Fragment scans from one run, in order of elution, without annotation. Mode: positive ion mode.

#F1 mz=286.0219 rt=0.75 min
155.001; 12
161.012; 7
168.982; 6
173.012; 30
175.028; 6
182.996; 10
186.991; 26
191.023; 6
201.007; 28
205.002; 10
219.018; 33
237.028; 7
244.997; 82
263.007; 100

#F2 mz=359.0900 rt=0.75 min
231.168; 4
270.905; 4
273.095; 25
315.105; 55
359.095; 100

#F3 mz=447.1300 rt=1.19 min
125.026; 5
140.068; 11
192.033; 7
196.162; 5
217.065; 7
249.061; 8
261.054; 100
279.065; 26
290.144; 5
447.135; 6

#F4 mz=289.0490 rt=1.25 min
174.022; 5
192.033; 14
215.049; 9
217.065; 23
235.075; 7
243.044; 7
261.054; 100
279.064; 37

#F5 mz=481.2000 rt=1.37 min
187.914; 5
277.129; 63
302.124; 33
319.151; 100
481.203; 33

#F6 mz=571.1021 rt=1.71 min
201.019; 18
211.040; 16
219.027; 13
240.065; 5
255.029; 10
267.027; 6
268.059; 8
286.069; 7
286.327; 4
294.039; 7
312.050; 100
330.060; 10
571.104; 6

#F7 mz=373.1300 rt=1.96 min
85.028; 4
119.049; 6
120.052; 6
147.044; 73
148.047; 100
194.045; 56

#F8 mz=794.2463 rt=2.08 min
137.047; 3
153.054; 4
166.050; 16
181.037; 10
194.045; 17
196.060; 61
212.055; 11
224.055; 100
242.066; 49

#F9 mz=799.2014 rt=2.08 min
185.042; 74
191.055; 13
203.052; 15
231.047; 42
396.090; 15
409.099; 3
426.101; 100

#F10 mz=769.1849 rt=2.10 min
185.042; 100
203.052; 14
216.027; 5
231.047; 58
379.089; 5
396.090; 85

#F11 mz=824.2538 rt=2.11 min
181.037; 12
196.060; 57
224.055; 100
242.066; 51

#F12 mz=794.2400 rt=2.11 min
110.983; 6
122.996; 6
124.937; 6
166.049; 27
177.053; 6
181.037; 12
194.044; 11
196.061; 60
224.055; 100
242.066; 62
379.295; 7
382.071; 7
439.901; 6
696.491; 7

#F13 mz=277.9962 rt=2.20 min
84.960; 100
102.970; 20
120.981; 8
240.018; 4
277.997; 7

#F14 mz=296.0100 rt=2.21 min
84.960; 100
102.970; 17
120.981; 6
215.023; 4
231.028; 4
240.018; 6
258.030; 5
268.012; 4
277.996; 19
296.007; 33

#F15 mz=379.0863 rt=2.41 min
83.010; 16
95.010; 57
96.018; 48
97.026; 58
113.021; 54
114.029; 16
125.021; 40
127.036; 40
128.044; 25
139.036; 15
141.052; 66
157.047; 52
169.047; 100
379.088; 25

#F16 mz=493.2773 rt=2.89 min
251.070; 11
265.086; 31
306.733; 6
316.155; 6
493.282; 100

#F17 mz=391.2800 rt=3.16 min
149.023; 100
166.049; 11
167.034; 10
194.045; 11

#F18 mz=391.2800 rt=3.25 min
149.023; 100
166.050; 10
167.034; 13
194.044; 13

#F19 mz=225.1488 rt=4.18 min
100.112; 11
225.149; 100

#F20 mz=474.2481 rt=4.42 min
119.086; 100
129.054; 6
133.065; 27
135.080; 7
147.065; 20
149.060; 9
295.118; 6
429.191; 10
474.246; 3

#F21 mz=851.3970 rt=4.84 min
437.193; 66
438.197; 100
439.199; 66

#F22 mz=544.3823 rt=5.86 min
91.110; 4
137.060; 27
165.055; 31
183.065; 100
264.267; 5
338.076; 5

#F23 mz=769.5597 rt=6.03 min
195.003; 20
242.154; 24
243.138; 20
260.164; 18
261.149; 5
270.148; 23
288.159; 39
298.144; 6
306.170; 31
316.154; 27
334.164; 95
334.202; 5
352.175; 100
408.239; 29

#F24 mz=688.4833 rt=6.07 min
95.085; 7
159.155; 3
193.122; 3
234.149; 4
244.132; 6
252.097; 4
253.107; 6
262.145; 4
308.151; 5
516.327; 4
576.351; 3
576.509; 33
628.455; 17
688.475; 100

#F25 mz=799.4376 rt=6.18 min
99.107; 3
124.938; 4
156.964; 12
254.743; 3
262.254; 5
301.211; 7
325.212; 12
453.237; 10
462.295; 3
475.219; 14
557.731; 3
731.460; 100

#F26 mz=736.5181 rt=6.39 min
95.085; 4
96.120; 4
134.982; 17
200.791; 4
260.289; 4
337.337; 4
624.502; 19
628.474; 4
736.527; 100

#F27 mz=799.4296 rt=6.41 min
156.964; 10
262.252; 8
301.210; 13
325.211; 4
451.217; 3
453.237; 8
475.219; 13
731.460; 100

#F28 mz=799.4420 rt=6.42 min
156.964; 11
262.253; 13
301.210; 8
325.210; 4
451.218; 4
453.236; 8
475.217; 10
731.459; 100

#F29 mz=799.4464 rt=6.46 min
156.964; 13
262.253; 9
263.256; 5
301.211; 5
325.211; 4
451.216; 4
453.236; 4
475.221; 14
731.460; 100

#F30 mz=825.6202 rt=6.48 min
81.055; 5
114.990; 5
184.138; 6
242.154; 9
243.136; 8
260.165; 11
270.147; 13
288.159; 25
306.169; 12
316.154; 29
334.164; 74
352.175; 100
757.480; 11

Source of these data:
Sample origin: Zea mays, Bacillus subtilis
Acquired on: Q-Exactive
Study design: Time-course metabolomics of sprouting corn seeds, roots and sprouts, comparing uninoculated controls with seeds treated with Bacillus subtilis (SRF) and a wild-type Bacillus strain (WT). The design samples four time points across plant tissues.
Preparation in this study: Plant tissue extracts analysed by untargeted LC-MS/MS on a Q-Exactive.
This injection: material: root; time: time point T3
Study: Corn Time Laps II
Keywords: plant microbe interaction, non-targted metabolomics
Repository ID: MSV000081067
